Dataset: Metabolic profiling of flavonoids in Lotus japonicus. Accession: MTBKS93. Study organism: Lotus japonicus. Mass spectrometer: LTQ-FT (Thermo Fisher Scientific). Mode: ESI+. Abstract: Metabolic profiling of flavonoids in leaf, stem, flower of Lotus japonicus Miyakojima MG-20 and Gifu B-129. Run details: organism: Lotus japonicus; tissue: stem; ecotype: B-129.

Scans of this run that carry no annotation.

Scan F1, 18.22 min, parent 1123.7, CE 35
Mass         int
-------------------------
863.3        22
898.5        22
994.6        81
995.6        42
1037.7       30
1038.6       31
1065.7       1000
1066.6       625
1067.6       189
1095.6       39
1105.7       231
1106.7       168
1107.7       52

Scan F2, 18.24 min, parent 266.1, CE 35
Mass         int
-------------------------
249.1        1000

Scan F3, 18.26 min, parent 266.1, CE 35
Mass         int
-------------------------
249.1        1000

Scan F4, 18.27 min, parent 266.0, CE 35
Mass         int
-------------------------
249.0        1000

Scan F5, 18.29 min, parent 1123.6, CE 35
Mass         int
-------------------------
863.5        22
994.5        69
995.6        49
1037.6       30
1038.5       26
1065.6       1000
1066.6       687
1067.6       176
1095.6       36
1096.8       24
1105.7       228
1106.7       172
1107.9       52

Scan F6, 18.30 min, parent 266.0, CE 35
Mass         int
-------------------------
249.0        1000

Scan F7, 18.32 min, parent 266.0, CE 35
Mass         int
-------------------------
249.0        1000

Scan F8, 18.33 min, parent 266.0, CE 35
Mass         int
-------------------------
249.0        1000

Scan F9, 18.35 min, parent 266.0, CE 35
Mass         int
-------------------------
249.0        1000

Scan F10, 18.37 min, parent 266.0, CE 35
Mass         int
-------------------------
248.6        83
249.2        1000

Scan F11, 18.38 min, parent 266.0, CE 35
Mass         int
-------------------------
249.1        1000

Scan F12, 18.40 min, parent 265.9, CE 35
Mass         int
-------------------------
249.1        1000

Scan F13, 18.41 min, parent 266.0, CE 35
Mass         int
-------------------------
249.1        1000

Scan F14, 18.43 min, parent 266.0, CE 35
Mass         int
-------------------------
249.0        1000

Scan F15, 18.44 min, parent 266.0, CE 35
Mass         int
-------------------------
249.1        1000

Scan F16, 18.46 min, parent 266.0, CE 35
Mass         int
-------------------------
249.1        1000

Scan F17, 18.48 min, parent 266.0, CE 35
Mass         int
-------------------------
249.1        1000

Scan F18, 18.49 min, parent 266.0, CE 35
Mass         int
-------------------------
249.0        1000

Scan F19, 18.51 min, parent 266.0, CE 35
Mass         int
-------------------------
249.0        1000

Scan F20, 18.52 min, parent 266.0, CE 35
Mass         int
-------------------------
249.0        1000

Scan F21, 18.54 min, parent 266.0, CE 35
Mass         int
-------------------------
249.0        1000

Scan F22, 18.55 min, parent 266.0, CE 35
Mass         int
-------------------------
249.1        1000

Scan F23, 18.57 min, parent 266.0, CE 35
Mass         int
-------------------------
249.1        1000

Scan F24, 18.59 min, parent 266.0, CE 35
Mass         int
-------------------------
249.0        1000

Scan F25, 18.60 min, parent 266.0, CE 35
Mass         int
-------------------------
249.0        1000

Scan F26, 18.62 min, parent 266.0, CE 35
Mass         int
-------------------------
249.2        1000

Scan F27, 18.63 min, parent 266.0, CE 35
Mass         int
-------------------------
249.1        1000

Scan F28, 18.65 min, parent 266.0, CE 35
Mass         int
-------------------------
249.1        1000

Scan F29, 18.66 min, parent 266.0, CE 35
Mass         int
-------------------------
249.0        1000

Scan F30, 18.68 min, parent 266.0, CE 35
Mass         int
-------------------------
249.0        1000

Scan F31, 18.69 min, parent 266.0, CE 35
Mass         int
-------------------------
249.0        1000

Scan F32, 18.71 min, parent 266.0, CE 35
Mass         int
-------------------------
249.0        1000

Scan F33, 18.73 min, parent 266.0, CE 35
Mass         int
-------------------------
249.1        1000

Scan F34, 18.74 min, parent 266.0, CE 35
Mass         int
-------------------------
249.0        1000

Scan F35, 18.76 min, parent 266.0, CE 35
Mass         int
-------------------------
249.0        1000

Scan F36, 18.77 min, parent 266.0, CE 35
Mass         int
-------------------------
249.1        1000

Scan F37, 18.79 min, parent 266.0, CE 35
Mass         int
-------------------------
249.0        1000

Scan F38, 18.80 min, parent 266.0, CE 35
Mass         int
-------------------------
248.5        72
249.1        1000

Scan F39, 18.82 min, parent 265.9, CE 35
Mass         int
-------------------------
249.0        1000

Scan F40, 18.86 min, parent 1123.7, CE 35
Mass         int
-------------------------
863.5        22
898.6        26
994.6        63
995.6        39
1037.6       31
1038.7       33
1065.6       1000
1066.6       624
1067.7       189
1095.5       35
1105.7       240
1106.7       137
1107.7       45

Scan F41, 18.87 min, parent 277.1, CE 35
Mass         int
-------------------------
163.0        93
180.1        26
260.0        1000
261.1        90

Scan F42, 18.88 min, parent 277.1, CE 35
Mass         int
-------------------------
162.9        80
260.0        1000
261.1        105

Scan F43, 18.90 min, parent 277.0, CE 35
Mass         int
-------------------------
140.1        23
163.0        89
260.0        1000
261.1        102

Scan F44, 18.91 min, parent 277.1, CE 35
Mass         int
-------------------------
163.0        83
180.1        21
260.0        1000
260.9        86

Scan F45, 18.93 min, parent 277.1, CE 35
Mass         int
-------------------------
162.9        88
180.1        23
260.0        1000
261.0        91

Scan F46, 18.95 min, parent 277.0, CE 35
Mass         int
-------------------------
140.0        20
162.9        86
180.0        21
260.0        1000
261.0        86

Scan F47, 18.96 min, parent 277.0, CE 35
Mass         int
-------------------------
162.9        81
180.1        22
260.0        1000
261.1        72

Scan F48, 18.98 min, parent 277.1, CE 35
Mass         int
-------------------------
163.0        72
180.1        24
260.0        1000
261.0        105

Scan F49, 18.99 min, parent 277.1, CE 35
Mass         int
-------------------------
163.0        70
260.0        1000
261.1        79

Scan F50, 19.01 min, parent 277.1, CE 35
Mass         int
-------------------------
140.0        21
162.9        70
260.0        1000
261.1        75

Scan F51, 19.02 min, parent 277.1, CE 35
Mass         int
-------------------------
140.1        20
145.0        23
163.0        82
180.0        24
260.0        1000
261.1        83

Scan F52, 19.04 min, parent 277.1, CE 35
Mass         int
-------------------------
162.9        85
180.1        27
260.0        1000
261.0        100

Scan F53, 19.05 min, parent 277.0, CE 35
Mass         int
-------------------------
145.1        20
163.0        78
180.2        22
259.9        1000
261.1        86

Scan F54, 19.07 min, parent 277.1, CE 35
Mass         int
-------------------------
140.1        26
145.1        23
162.9        80
260.0        1000
261.0        85

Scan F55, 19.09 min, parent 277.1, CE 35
Mass         int
-------------------------
140.1        21
145.1        21
162.9        71
180.0        20
260.0        1000
261.1        97

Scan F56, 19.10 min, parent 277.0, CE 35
Mass         int
-------------------------
163.0        81
260.0        1000
261.1        64

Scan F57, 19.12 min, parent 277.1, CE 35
Mass         int
-------------------------
163.0        67
180.1        25
260.0        1000
261.1        80

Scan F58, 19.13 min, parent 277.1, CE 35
Mass         int
-------------------------
140.1        20
145.0        21
163.0        76
260.0        1000
261.0        89

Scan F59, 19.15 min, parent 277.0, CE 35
Mass         int
-------------------------
140.0        21
163.0        74
180.1        20
260.0        1000
261.1        74

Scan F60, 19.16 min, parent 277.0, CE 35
Mass         int
-------------------------
145.1        21
163.1        80
180.1        21
260.0        1000
261.1        68

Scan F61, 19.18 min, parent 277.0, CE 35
Mass         int
-------------------------
163.0        89
260.0        1000
261.1        86

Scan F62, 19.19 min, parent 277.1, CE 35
Mass         int
-------------------------
145.1        21
163.0        73
180.1        23
260.0        1000
261.0        78

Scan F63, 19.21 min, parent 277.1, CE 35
Mass         int
-------------------------
145.0        20
162.9        78
180.1        20
260.0        1000
261.1        77

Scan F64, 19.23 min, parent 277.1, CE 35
Mass         int
-------------------------
162.9        72
180.1        20
260.0        1000
261.1        90

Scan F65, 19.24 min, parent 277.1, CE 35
Mass         int
-------------------------
162.9        80
180.2        24
260.0        1000
261.0        89

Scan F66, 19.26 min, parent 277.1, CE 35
Mass         int
-------------------------
145.1        23
162.9        85
260.0        1000
261.0        81

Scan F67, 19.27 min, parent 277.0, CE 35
Mass         int
-------------------------
162.9        70
180.0        23
260.0        1000
261.1        70

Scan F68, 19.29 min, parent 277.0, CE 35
Mass         int
-------------------------
145.0        27
163.1        87
180.1        31
259.4        159
260.1        1000
261.0        82

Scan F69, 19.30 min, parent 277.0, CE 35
Mass         int
-------------------------
163.0        79
180.1        27
260.0        1000
261.1        84

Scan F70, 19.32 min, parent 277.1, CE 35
Mass         int
-------------------------
140.1        25
162.9        75
180.0        21
260.0        1000
261.0        108

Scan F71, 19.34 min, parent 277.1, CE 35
Mass         int
-------------------------
163.0        69
180.1        24
260.0        1000
261.2        74

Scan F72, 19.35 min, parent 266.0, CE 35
Mass         int
-------------------------
248.5        57
249.1        1000

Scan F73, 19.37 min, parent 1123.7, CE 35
Mass         int
-------------------------
863.4        24
994.6        55
995.5        43
1037.6       41
1038.6       29
1065.6       1000
1066.6       515
1067.6       171
1095.6       34
1096.8       21
1105.6       201
1106.7       134
1107.7       45

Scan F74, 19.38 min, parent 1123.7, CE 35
Mass         int
-------------------------
994.6        65
995.6        41
1037.6       30
1038.6       27
1065.6       1000
1066.7       518
1067.8       168
1095.6       27
1096.6       24
1105.6       202
1106.6       149
1107.7       60

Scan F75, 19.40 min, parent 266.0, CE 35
Mass         int
-------------------------
249.1        1000

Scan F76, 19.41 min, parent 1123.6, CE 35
Mass         int
-------------------------
863.4        31
898.5        22
994.6        70
995.6        31
1037.6       39
1038.7       22
1065.6       1000
1066.6       586
1067.6       191
1095.6       38
1096.6       32
1105.7       232
1106.7       146
1107.6       50

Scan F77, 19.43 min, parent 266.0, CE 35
Mass         int
-------------------------
249.1        1000

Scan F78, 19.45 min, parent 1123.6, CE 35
Mass         int
-------------------------
863.4        24
898.7        23
994.7        105
995.6        44
1037.7       36
1065.6       1000
1066.7       586
1067.6       221
1095.6       45
1105.7       227
1106.7       157
1107.7       72

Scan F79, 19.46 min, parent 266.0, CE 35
Mass         int
-------------------------
249.0        1000

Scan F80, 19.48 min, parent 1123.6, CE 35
Mass         int
-------------------------
863.4        31
994.6        56
995.6        60
1037.6       38
1038.6       27
1065.6       1000
1066.6       590
1067.6       183
1095.6       48
1096.6       28
1105.7       240
1106.7       154
1107.7       49

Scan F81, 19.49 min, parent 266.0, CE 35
Mass         int
-------------------------
249.1        1000

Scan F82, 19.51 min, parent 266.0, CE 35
Mass         int
-------------------------
249.1        1000

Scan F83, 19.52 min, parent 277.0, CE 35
Mass         int
-------------------------
98.0         898
162.9        27
180.0        21
260.1        1000
261.1        75

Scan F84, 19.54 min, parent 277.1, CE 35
Mass         int
-------------------------
98.0         1000
99.1         32
180.1        35
260.1        917
261.2        82

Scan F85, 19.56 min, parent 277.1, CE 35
Mass         int
-------------------------
98.0         1000
99.1         25
180.1        22
260.0        848
261.1        67

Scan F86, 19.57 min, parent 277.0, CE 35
Mass         int
-------------------------
97.9         1000
260.1        790
261.2        38

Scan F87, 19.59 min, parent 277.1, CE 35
Mass         int
-------------------------
98.0         1000
99.0         39
180.1        29
260.1        774
261.2        73

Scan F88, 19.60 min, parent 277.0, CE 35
Mass         int
-------------------------
98.0         1000
99.0         39
180.1        20
260.1        771
261.2        54

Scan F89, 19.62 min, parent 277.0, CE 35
Mass         int
-------------------------
98.0         1000
99.1         30
260.1        667
261.1        58

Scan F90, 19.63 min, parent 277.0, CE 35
Mass         int
-------------------------
98.1         1000
260.1        746
261.2        50

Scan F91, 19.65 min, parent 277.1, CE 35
Mass         int
-------------------------
97.9         1000
99.0         44
260.1        775
261.3        68
